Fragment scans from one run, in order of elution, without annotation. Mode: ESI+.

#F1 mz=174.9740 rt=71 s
m/z (Th),rel_int
90.982,0.077
97.995,0.404
98.991,0.100
107.000,0.737
107.995,0.058
109.066,0.063
110.012,0.055
116.005,1.000
117.000,0.071
125.011,0.190
126.010,0.126
137.001,0.473
137.047,0.078
137.997,0.066
138.947,0.056
138.995,0.082
139.949,0.067
140.953,0.066
146.007,0.774
147.005,0.156
149.999,0.062
154.025,0.060
156.070,0.056
156.964,0.404
158.118,0.055
158.971,0.058
173.093,0.071
174.974,0.116

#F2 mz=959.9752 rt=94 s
m/z (Th),rel_int
107.967,0.094
469.123,0.090
671.723,0.097
693.778,0.081
731.240,0.111
741.957,0.101
806.234,0.122
959.964,1.000

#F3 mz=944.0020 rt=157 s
m/z (Th),rel_int
156.040,0.074
211.056,0.071
460.327,0.086
671.661,0.105
687.245,0.081
691.002,0.064
815.699,0.059
827.657,0.080
872.175,0.068
943.990,1.000

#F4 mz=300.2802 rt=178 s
m/z (Th),rel_int
140.041,0.015
140.144,0.043
141.089,0.017
141.147,0.017
161.101,0.018
169.117,0.025
173.140,0.018
181.099,0.018
193.065,0.020
195.069,0.018
208.028,0.017
208.080,0.017
208.166,0.017
215.761,0.018
221.161,0.023
223.093,0.018
231.170,0.016
233.011,0.016
235.167,0.035
240.986,0.017
243.058,0.020
244.101,0.018
247.131,0.027
254.148,0.020
263.734,0.061
266.072,0.018
274.045,0.016
300.278,1.000

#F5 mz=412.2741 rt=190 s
m/z (Th),rel_int
109.062,0.906
115.043,0.600
151.073,0.680
157.108,0.560
158.108,0.560
164.036,0.626
207.096,0.773
211.059,0.546
211.146,1.000
216.039,0.573
219.099,0.933
249.115,0.586
257.103,0.586
259.188,0.613
260.016,0.680
279.146,0.546
280.141,0.667
295.107,0.573
297.093,0.653
315.194,0.613
330.809,0.573
331.189,0.800
332.139,0.626
336.225,0.573
365.193,0.626
367.175,0.707
386.233,0.747
387.188,0.667

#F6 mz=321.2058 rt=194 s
m/z (Th),rel_int
100.070,0.073
126.060,0.074
129.068,0.098
145.065,0.073
151.074,0.084
160.031,0.074
170.123,0.071
173.098,0.074
179.073,0.173
180.074,0.078
185.093,0.081
198.097,0.071
203.179,0.073
209.104,0.071
213.129,0.087
228.019,0.073
240.988,0.239
241.169,0.090
244.092,0.100
245.115,0.114
252.130,0.074
259.051,0.074
279.120,0.074
287.160,0.101
305.181,0.139
319.153,0.339
319.221,0.117
321.204,1.000

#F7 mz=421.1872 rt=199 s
m/z (Th),rel_int
147.040,0.170
151.034,0.281
153.051,0.174
181.080,0.141
191.067,0.647
205.083,0.207
233.082,0.120
245.078,0.150
246.086,0.120
257.117,0.160
259.128,0.200
263.089,1.000
264.091,0.238
271.093,0.123
277.105,0.262
277.137,0.138
289.112,0.125
303.120,0.254
317.140,0.412
318.137,0.131
359.130,0.117
369.167,0.135
375.141,0.431
387.178,0.893
388.177,0.170
389.186,0.143
419.254,0.223
421.185,0.396

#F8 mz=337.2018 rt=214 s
m/z (Th),rel_int
119.052,0.070
127.039,0.074
149.095,0.060
161.087,0.065
164.080,0.098
173.142,0.090
179.067,0.203
179.103,0.432
180.102,0.093
182.012,0.063
190.054,0.061
191.066,0.098
193.083,0.075
197.116,0.093
219.099,0.135
219.130,0.065
249.076,0.069
249.111,0.376
251.085,0.100
303.159,0.119
305.174,0.140
319.180,0.071
320.195,0.061
321.162,0.078
334.216,0.066
335.180,0.158
335.215,0.178
337.197,1.000

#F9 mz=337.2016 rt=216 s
m/z (Th),rel_int
53.963,0.090
135.079,0.114
137.022,0.096
158.118,0.087
164.076,0.214
177.088,0.147
179.063,0.108
179.103,0.165
191.067,0.098
193.083,0.082
193.887,0.124
197.109,0.095
203.151,0.080
219.098,0.124
249.073,0.170
249.108,0.586
251.085,0.126
251.171,0.085
293.198,0.129
302.182,0.096
303.153,0.212
304.165,0.113
305.172,0.157
317.210,0.137
335.150,0.118
335.180,0.227
335.214,0.082
337.198,1.000

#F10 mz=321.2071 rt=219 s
m/z (Th),rel_int
190.060,0.010
207.098,0.012
277.144,0.012
319.188,0.466
321.204,1.000

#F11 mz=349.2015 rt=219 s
m/z (Th),rel_int
133.062,0.093
149.057,0.106
165.092,0.085
177.130,0.099
187.121,0.080
190.091,0.080
205.084,0.205
206.124,0.157
207.100,0.556
208.105,0.167
209.112,0.108
219.098,0.099
220.108,0.194
243.133,0.098
244.136,0.082
253.076,0.080
256.137,0.132
259.179,0.089
260.136,0.116
263.122,0.121
273.181,0.083
289.173,0.112
302.146,0.088
303.154,0.293
331.183,0.114
332.197,0.099
347.182,1.000
349.199,0.686

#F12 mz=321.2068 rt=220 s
m/z (Th),rel_int
107.049,0.013
118.070,0.011
127.072,0.012
133.100,0.012
137.064,0.011
139.040,0.013
145.099,0.011
147.085,0.011
153.068,0.012
162.976,0.017
166.092,0.017
174.036,0.012
190.062,0.015
207.098,0.029
209.043,0.011
211.062,0.013
223.126,0.012
231.067,0.023
237.039,0.011
245.075,0.025
246.102,0.011
263.122,0.012
277.141,0.026
277.213,0.011
287.167,0.017
305.176,0.018
319.188,0.518
321.204,1.000

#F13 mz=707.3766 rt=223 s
m/z (Th),rel_int
158.103,0.054
166.092,0.054
167.104,0.055
189.089,0.056
195.008,0.054
195.094,0.054
205.082,0.069
207.101,0.185
208.102,0.076
217.078,0.054
223.073,0.089
224.146,0.059
230.086,0.058
253.072,0.121
261.145,0.056
277.108,0.076
295.113,0.064
319.151,0.160
329.172,0.077
345.133,0.061
347.150,0.163
363.178,0.083
365.193,1.000
366.195,0.242
367.198,0.055
381.163,0.075
394.264,0.083
502.082,0.055

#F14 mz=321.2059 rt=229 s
m/z (Th),rel_int
139.066,0.050
161.141,0.056
175.141,0.046
179.093,0.048
189.125,0.060
193.076,0.047
203.095,0.047
206.073,0.055
209.046,0.053
209.150,0.047
220.059,0.049
225.074,0.061
235.207,0.050
240.184,0.050
242.106,0.055
245.078,1.000
246.081,0.129
248.013,0.046
249.102,0.057
251.180,0.048
254.150,0.054
257.084,0.050
260.205,0.058
268.264,0.055
278.040,0.057
301.224,0.062
319.185,0.120
321.204,0.233

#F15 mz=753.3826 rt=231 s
m/z (Th),rel_int
116.991,0.102
143.032,0.101
171.038,0.087
185.098,0.073
188.048,0.071
189.097,0.076
191.070,0.204
205.077,0.073
212.032,0.108
213.049,0.118
231.098,0.235
235.092,0.085
245.113,0.071
257.107,0.073
263.048,0.112
329.135,0.117
343.154,0.080
377.158,0.076
379.248,0.086
382.254,0.090
384.206,0.079
389.191,1.000
390.196,0.187
391.213,0.076
394.251,0.144
409.166,0.079
411.174,0.260
412.174,0.127

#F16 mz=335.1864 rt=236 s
m/z (Th),rel_int
105.072,0.081
123.081,0.085
137.059,0.078
141.067,0.076
145.065,0.080
147.077,0.078
149.096,0.128
151.073,0.071
153.091,0.072
162.110,0.077
177.088,0.136
183.118,0.078
187.114,0.071
193.084,0.355
205.084,0.072
219.098,0.140
225.041,0.080
231.143,0.078
232.128,0.070
235.137,0.094
247.095,0.250
248.100,0.094
261.161,0.089
315.194,0.098
316.198,0.086
317.216,0.075
333.204,0.897
335.184,1.000

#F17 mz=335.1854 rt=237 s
m/z (Th),rel_int
109.099,0.060
133.062,0.072
135.080,0.082
143.082,0.079
149.095,0.074
163.110,0.072
177.091,0.085
185.060,0.067
187.081,0.060
189.089,0.111
193.082,0.470
207.141,0.059
213.128,0.084
220.106,0.091
227.108,0.081
235.094,0.070
241.144,0.065
247.093,0.372
248.094,0.126
261.158,0.083
279.180,0.084
287.195,0.083
297.184,0.144
315.159,0.090
315.197,0.158
316.193,0.077
333.202,1.000
335.182,0.690

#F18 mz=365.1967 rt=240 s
m/z (Th),rel_int
137.057,0.112
153.053,0.113
165.050,0.264
166.093,0.103
175.067,0.118
180.076,0.127
180.109,0.104
190.089,0.100
193.087,0.149
195.097,0.152
205.083,0.478
206.088,0.200
206.124,0.106
207.100,1.000
221.117,0.237
229.124,0.124
247.132,0.483
259.093,0.136
275.124,0.100
277.103,0.724
278.105,0.118
301.143,0.139
319.153,0.151
331.187,0.922
333.203,0.413
363.216,0.122
363.265,0.100
365.197,0.231

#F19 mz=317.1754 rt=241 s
m/z (Th),rel_int
127.072,0.089
128.061,0.137
129.070,0.166
131.084,0.173
133.062,0.137
141.071,0.256
144.096,0.102
145.098,0.175
147.078,0.098
153.068,0.122
155.086,0.156
157.106,0.102
159.081,0.143
174.102,0.098
175.116,0.092
183.116,0.113
187.083,0.096
188.119,0.124
193.099,0.089
201.157,0.098
227.145,0.089
243.173,0.096
247.130,0.124
255.148,0.087
263.187,0.090
297.186,0.234
315.195,0.542
317.172,1.000

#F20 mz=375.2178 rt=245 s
m/z (Th),rel_int
151.039,0.080
166.059,0.074
185.093,0.089
191.068,0.200
192.067,0.135
205.082,0.083
228.115,0.078
231.099,0.106
231.137,0.437
234.181,0.169
245.118,0.104
246.122,0.391
247.121,0.137
259.172,0.092
260.177,0.074
277.180,0.123
285.144,0.072
287.126,0.110
295.192,0.187
351.143,0.078
356.200,0.074
357.168,0.071
357.199,0.140
358.223,0.071
359.210,0.112
371.183,0.089
373.198,0.335
375.215,1.000

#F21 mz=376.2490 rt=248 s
m/z (Th),rel_int
119.045,0.054
149.134,0.048
150.055,0.049
152.048,0.066
157.138,0.048
160.058,0.056
177.064,0.050
177.130,0.046
184.076,0.052
189.084,0.054
190.133,0.046
191.069,0.197
193.089,0.052
207.099,0.056
222.911,0.048
231.135,0.070
232.106,0.072
234.181,0.077
235.128,0.133
246.121,0.180
247.129,0.064
271.165,0.059
287.122,0.077
288.130,0.050
289.149,0.059
290.139,0.055
290.200,0.047
376.246,1.000

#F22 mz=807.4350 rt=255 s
m/z (Th),rel_int
135.044,0.056
140.145,0.077
196.063,0.067
209.046,0.081
226.947,0.063
234.179,0.061
261.079,0.064
278.096,0.067
385.221,0.086
387.239,0.061
391.150,0.060
393.236,0.161
394.239,0.064
405.121,0.063
407.223,0.067
419.169,0.063
437.194,1.000
437.349,0.133
438.197,0.298
439.199,0.229
453.172,0.058
454.178,0.072
496.395,0.077
509.320,0.069
511.182,0.060
520.616,0.071
671.341,0.060
762.311,0.074

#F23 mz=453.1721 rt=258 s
m/z (Th),rel_int
123.044,0.078
147.112,0.064
167.078,0.122
175.038,0.085
181.029,0.075
189.092,0.068
191.186,0.094
194.028,0.066
204.117,0.073
213.039,0.075
265.182,0.078
267.062,0.094
281.095,0.075
291.093,0.062
308.162,0.069
326.141,0.069
332.030,0.071
335.105,0.073
353.188,0.085
358.094,0.066
406.162,0.078
422.857,0.061
453.167,1.000

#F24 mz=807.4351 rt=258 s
m/z (Th),rel_int
141.068,0.055
223.056,0.069
321.164,0.052
341.059,0.058
349.216,0.067
364.236,0.058
390.300,0.052
393.228,0.107
393.290,0.065
394.225,0.164
395.225,0.062
396.755,0.055
397.195,0.084
399.213,0.068
427.062,0.058
436.940,0.062
437.193,1.000
437.956,0.058
438.196,0.381
439.205,0.120
445.200,0.065
453.164,0.054
453.728,0.062
454.162,0.077
468.179,0.054
681.346,0.056
734.730,0.064
742.010,0.055

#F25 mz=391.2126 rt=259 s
m/z (Th),rel_int
135.042,0.073
149.056,0.068
151.036,0.070
152.046,0.077
166.060,0.074
182.051,0.063
187.075,0.065
191.068,1.000
192.073,0.061
203.105,0.068
205.088,0.076
208.070,0.067
229.081,0.076
235.128,0.122
245.114,0.494
247.129,0.281
247.169,0.076
250.152,0.179
262.120,0.070
263.091,0.244
285.149,0.067
287.160,0.133
303.120,0.141
347.192,0.106
348.187,0.142
355.184,0.074
389.186,0.089
391.209,0.305

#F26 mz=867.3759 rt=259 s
m/z (Th),rel_int
171.843,0.089
176.995,0.076
203.061,0.089
241.069,0.078
321.143,0.089
389.184,0.071
437.192,0.052
445.125,0.082
452.152,0.087
453.167,1.000
454.171,0.387
455.165,0.102
476.185,0.091
495.305,0.108
496.147,0.082
502.270,0.076
528.268,0.078
648.867,0.087
691.237,0.093
722.744,0.076
739.318,0.113

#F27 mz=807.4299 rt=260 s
m/z (Th),rel_int
205.085,0.096
225.047,0.102
227.118,0.076
233.117,0.082
249.145,0.051
391.213,0.082
391.256,0.076
393.224,0.176
394.242,0.076
413.192,0.080
416.204,0.078
422.276,0.074
433.223,0.076
437.192,1.000
438.196,0.156
438.336,0.078
439.203,0.123
453.185,0.076
479.156,0.104
635.296,0.076
727.546,0.082
755.035,0.072
769.062,0.092
805.521,0.086

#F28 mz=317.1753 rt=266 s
m/z (Th),rel_int
109.104,0.045
111.115,0.045
131.083,0.049
133.110,0.045
135.051,0.050
135.115,0.065
143.087,0.052
160.116,0.049
167.073,0.074
171.122,0.084
175.147,0.061
187.110,0.068
187.147,0.073
189.125,0.108
217.124,0.047
229.122,0.056
229.192,0.057
233.150,0.046
240.986,0.060
253.190,0.050
272.211,0.053
281.189,0.134
289.218,0.051
299.202,0.198
301.212,0.070
315.194,0.066
315.223,0.094
317.173,1.000

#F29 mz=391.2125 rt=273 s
m/z (Th),rel_int
91.055,0.098
139.034,0.081
149.056,0.076
150.066,0.076
151.036,0.177
152.042,0.121
158.070,0.096
175.072,0.330
190.100,0.079
191.069,0.452
193.081,0.356
199.075,0.124
205.083,0.102
208.069,0.157
219.100,0.085
231.099,0.179
245.114,0.259
247.127,0.147
249.146,0.096
250.152,0.223
257.150,0.075
285.112,0.115
287.162,0.419
303.121,1.000
304.122,0.104
347.182,0.169
348.192,0.105
357.204,0.307

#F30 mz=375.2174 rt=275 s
m/z (Th),rel_int
109.025,0.098
121.069,0.102
137.029,0.112
143.090,0.122
147.080,0.104
151.038,0.367
157.099,0.120
167.089,0.100
173.095,0.138
188.082,0.106
193.087,0.144
197.134,0.102
206.090,0.152
229.118,0.174
230.163,0.411
247.094,0.329
257.113,0.178
259.153,0.112
267.142,0.100
269.150,0.158
294.922,0.104
330.223,0.100
339.239,0.114
357.164,0.106
357.204,0.140
366.154,0.106
373.202,0.375
375.213,1.000

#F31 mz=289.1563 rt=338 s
m/z (Th),rel_int
96.089,0.049
113.096,0.053
122.092,0.053
123.117,0.113
137.133,0.052
147.090,0.053
147.118,0.064
149.027,0.061
155.106,0.103
156.112,0.052
168.016,0.079
170.063,0.049
183.140,0.064
193.125,0.060
197.137,0.068
210.086,0.049
211.068,0.073
233.090,0.111
233.190,0.091
238.942,0.076
247.086,0.050
251.205,0.121
256.124,0.071
257.918,0.065
274.233,0.049
287.153,0.128
287.314,0.125
289.156,1.000

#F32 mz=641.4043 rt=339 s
m/z (Th),rel_int
105.071,0.109
190.106,0.111
195.105,0.096
206.128,0.135
207.098,0.102
208.101,0.089
217.082,0.096
229.079,0.150
241.116,0.087
245.047,0.098
246.105,0.087
247.134,0.263
257.122,0.122
262.099,0.087
287.169,0.200
298.144,0.087
310.090,0.104
315.192,0.159
325.114,0.087
330.179,0.098
331.187,0.489
333.204,1.000
334.115,0.102
334.204,0.191
337.169,0.111
355.183,0.215
368.182,0.096
417.240,0.089

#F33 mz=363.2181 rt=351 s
m/z (Th),rel_int
135.079,0.060
177.132,0.053
195.119,0.058
199.820,0.047
201.168,0.054
207.125,0.045
223.060,0.051
226.953,0.086
227.959,0.049
229.069,0.049
231.134,0.053
243.175,0.046
247.130,0.050
253.186,0.047
263.131,0.058
280.188,0.049
283.117,0.046
291.153,0.123
292.160,0.046
293.055,0.067
305.944,0.053
325.176,0.051
325.204,0.046
333.195,0.053
341.916,0.054
345.129,0.059
361.234,0.135
363.215,1.000

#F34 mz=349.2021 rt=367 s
m/z (Th),rel_int
180.117,0.028
187.143,0.028
202.998,0.034
203.054,0.029
213.033,0.026
248.113,0.026
266.123,0.040
268.293,0.029
279.156,0.026
302.892,0.025
307.261,0.027
309.148,0.027
319.155,0.029
347.104,0.033
347.186,0.022
347.218,0.162
349.198,1.000

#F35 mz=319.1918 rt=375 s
m/z (Th),rel_int
75.895,0.017
107.009,0.071
121.025,0.047
132.828,0.020
138.030,0.017
153.002,0.020
161.059,0.025
164.078,0.105
165.106,0.018
187.071,0.017
189.090,0.028
193.085,0.029
196.068,0.024
205.083,0.050
212.969,0.017
219.099,0.538
220.103,0.073
223.119,0.018
235.100,0.021
239.166,0.020
248.100,0.088
248.154,0.019
275.193,0.020
301.176,0.026
315.065,0.018
317.173,0.095
317.210,0.087
319.188,1.000

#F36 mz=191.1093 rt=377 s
m/z (Th),rel_int
105.069,0.059
107.047,0.080
109.066,0.061
110.909,0.064
117.062,0.075
119.083,0.094
123.083,0.070
128.063,0.073
129.070,0.193
131.086,0.172
132.086,0.076
133.073,0.059
142.162,0.062
143.086,0.062
145.102,0.119
146.103,0.090
147.081,0.184
149.096,0.126
155.083,0.112
163.109,0.147
163.137,0.095
164.112,0.072
166.983,0.075
169.075,0.066
169.995,0.061
173.094,0.212
189.089,0.111
191.106,1.000

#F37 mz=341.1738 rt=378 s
m/z (Th),rel_int
103.982,0.120
117.069,0.065
159.078,0.068
169.021,0.051
171.037,0.083
172.044,0.095
186.063,0.341
187.069,0.058
193.067,0.059
203.049,0.055
204.034,0.069
209.054,0.055
235.072,0.059
241.080,0.083
242.084,0.062
247.089,0.069
253.077,0.068
255.090,0.054
265.098,0.051
273.097,0.065
281.041,0.055
321.153,0.069
323.160,0.113
324.188,0.054
325.171,0.051
339.164,0.132
339.179,0.083
341.169,1.000

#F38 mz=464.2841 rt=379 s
m/z (Th),rel_int
110.070,0.086
147.080,0.204
149.100,0.150
151.112,0.090
152.117,0.088
153.020,0.095
155.090,0.095
168.080,0.101
173.096,0.123
177.091,0.138
181.053,0.125
191.106,0.188
192.108,0.125
195.074,0.091
199.062,0.100
207.035,0.084
247.063,0.116
253.076,0.094
261.184,0.148
265.070,0.116
266.135,0.280
283.088,0.091
317.141,0.528
318.144,0.107
335.152,0.707
336.157,0.203
353.165,1.000
354.165,0.180

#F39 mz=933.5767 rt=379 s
m/z (Th),rel_int
186.063,0.032
241.080,0.026
323.159,0.031
341.171,1.000
342.173,0.202
637.369,0.418
638.372,0.147
639.374,0.040

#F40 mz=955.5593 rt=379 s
m/z (Th),rel_int
186.059,0.038
227.070,0.021
241.083,0.023
269.071,0.026
292.070,0.022
323.159,0.166
324.161,0.037
341.170,1.000
342.173,0.124
343.175,0.039
363.154,0.028
403.146,0.024
631.356,0.033
659.351,0.688
660.354,0.250
661.357,0.085

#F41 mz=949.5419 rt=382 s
m/z (Th),rel_int
192.982,0.065
234.030,0.074
241.087,0.093
269.117,0.081
275.054,0.107
319.188,0.099
323.156,0.180
341.169,1.000
342.173,0.082
354.176,0.072
355.119,0.077
357.141,0.466
360.136,0.122
362.150,0.071
363.151,0.072
373.087,0.077
375.149,0.219
381.173,0.063
469.218,0.104
505.232,0.062
637.361,0.166
638.377,0.070
653.334,0.828
654.337,0.461
655.337,0.237
659.349,0.716
659.415,0.103
660.347,0.074

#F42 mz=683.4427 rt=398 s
m/z (Th),rel_int
164.932,0.071
165.034,0.087
200.102,0.066
201.089,0.068
221.120,0.075
229.081,0.065
255.128,0.070
257.148,0.122
277.171,0.065
285.137,0.066
286.153,0.073
319.120,0.083
321.224,0.098
343.184,0.348
354.165,0.065
354.259,0.070
360.251,0.065
367.240,0.073
383.200,0.073
385.189,0.090
386.237,0.068
388.172,0.075
477.153,0.066
547.288,0.073
549.045,0.065
597.343,0.075
681.423,0.068
683.433,1.000

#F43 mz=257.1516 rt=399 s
m/z (Th),rel_int
103.958,0.434
108.087,0.434
110.112,0.616
124.048,0.354
146.071,0.535
164.018,0.374
177.165,0.424
191.183,0.354
197.176,0.424
199.056,0.384
213.164,0.445
214.179,0.364
219.100,0.404
254.242,0.374
255.100,0.404
255.248,1.000

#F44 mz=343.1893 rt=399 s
m/z (Th),rel_int
79.102,0.320
100.114,0.377
103.984,0.467
131.007,1.000
132.045,0.549
141.046,0.451
173.053,0.574
188.081,0.623
189.048,0.336
189.086,0.591
199.033,0.320
201.083,0.353
205.128,0.796
216.106,0.336
231.067,0.402
241.083,0.845
254.160,0.344
255.093,0.394
259.116,0.361
277.094,0.459
281.145,0.353
283.090,0.582
285.096,0.492
301.146,0.377
302.143,0.344
327.804,0.320
341.165,0.541
341.204,0.656

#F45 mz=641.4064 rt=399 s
m/z (Th),rel_int
132.024,0.080
158.997,0.069
203.060,0.068
213.059,0.068
214.211,0.073
216.114,0.092
229.078,0.075
243.123,0.078
303.137,0.075
321.203,0.071
332.207,0.069
337.130,0.087
340.203,0.073
341.174,0.187
342.170,0.076
343.128,0.078
343.185,1.000
344.187,0.180
355.177,0.069
359.239,0.085
364.229,0.069
387.141,0.073
433.125,0.071
464.011,0.087
572.320,0.076
605.361,0.073
639.406,0.993
641.413,0.101

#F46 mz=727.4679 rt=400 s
m/z (Th),rel_int
181.125,0.046
227.959,0.037
238.072,0.037
247.133,0.033
257.150,0.134
274.144,0.035
277.121,0.035
302.057,0.045
343.177,0.063
372.292,0.044
411.168,0.036
423.241,0.039
464.251,0.038
483.268,0.039
496.293,0.036
582.882,0.053
609.344,0.039
641.350,0.024
688.456,0.040
690.437,0.051
696.437,0.048
709.291,0.036
725.466,0.051
727.459,1.000

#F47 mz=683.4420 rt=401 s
m/z (Th),rel_int
155.072,0.035
219.100,0.030
273.182,0.034
291.164,0.029
293.191,0.026
299.093,0.027
303.120,0.026
321.203,0.034
325.153,0.029
341.121,0.028
343.198,0.030
347.154,0.026
352.025,0.031
364.255,0.031
365.141,0.028
371.155,0.045
393.033,0.031
443.174,0.026
451.221,0.030
474.054,0.026
489.289,0.031
497.233,0.031
558.312,0.026
568.460,0.026
625.361,0.027
630.318,0.027
642.106,0.028
683.432,1.000

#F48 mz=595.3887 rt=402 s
m/z (Th),rel_int
107.082,0.064
183.137,0.073
199.091,0.053
218.850,0.064
219.103,0.073
226.950,0.089
240.915,0.074
257.116,0.074
261.053,0.093
285.170,0.067
320.184,0.080
322.207,0.060
335.119,0.073
341.210,0.085
382.047,0.067
393.191,0.073
507.780,0.065
509.297,0.080
510.279,0.073
593.363,0.102
593.418,0.053
595.382,1.000

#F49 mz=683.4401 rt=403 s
m/z (Th),rel_int
140.079,0.022
167.001,0.024
223.170,0.021
263.131,0.029
276.062,0.031
283.124,0.027
341.176,0.019
343.183,0.026
357.130,0.020
385.193,0.024
387.239,0.022
426.844,0.023
451.327,0.022
463.250,0.022
468.338,0.024
470.179,0.021
511.253,0.023
540.113,0.023
557.279,0.022
567.213,0.021
573.234,0.022
597.312,0.019
669.984,0.023
680.393,0.018
680.486,0.031
683.433,1.000

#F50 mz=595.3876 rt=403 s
m/z (Th),rel_int
113.062,0.052
140.081,0.067
155.069,0.043
165.126,0.046
183.097,0.051
211.134,0.042
213.105,0.047
231.113,0.040
258.154,0.059
259.114,0.041
270.076,0.041
280.914,0.049
301.130,0.049
338.235,0.042
341.171,0.040
342.214,0.049
354.169,0.040
375.189,0.041
388.909,0.044
415.067,0.050
509.269,0.027
532.990,0.052
546.804,0.043
553.284,0.048
579.206,0.047
593.362,0.076
595.379,1.000

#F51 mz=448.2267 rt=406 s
m/z (Th),rel_int
160.959,0.050
173.147,0.048
183.135,0.056
186.009,0.041
194.936,0.036
213.013,0.043
223.099,0.036
226.938,0.048
233.105,0.061
235.139,0.037
243.952,0.042
247.164,0.045
258.145,0.039
277.211,0.054
337.233,0.074
363.238,0.048
364.047,0.036
373.910,0.040
383.149,0.036
388.281,0.039
400.025,0.042
406.191,0.055
418.130,0.040
446.251,0.041
448.222,1.000

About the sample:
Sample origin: Cyanobacteria
Mass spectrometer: maXis
Preparation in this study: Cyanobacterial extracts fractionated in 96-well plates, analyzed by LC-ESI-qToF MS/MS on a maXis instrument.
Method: LC-ESI-qToF MS/MS, maXis
Title: Cyanobacteria
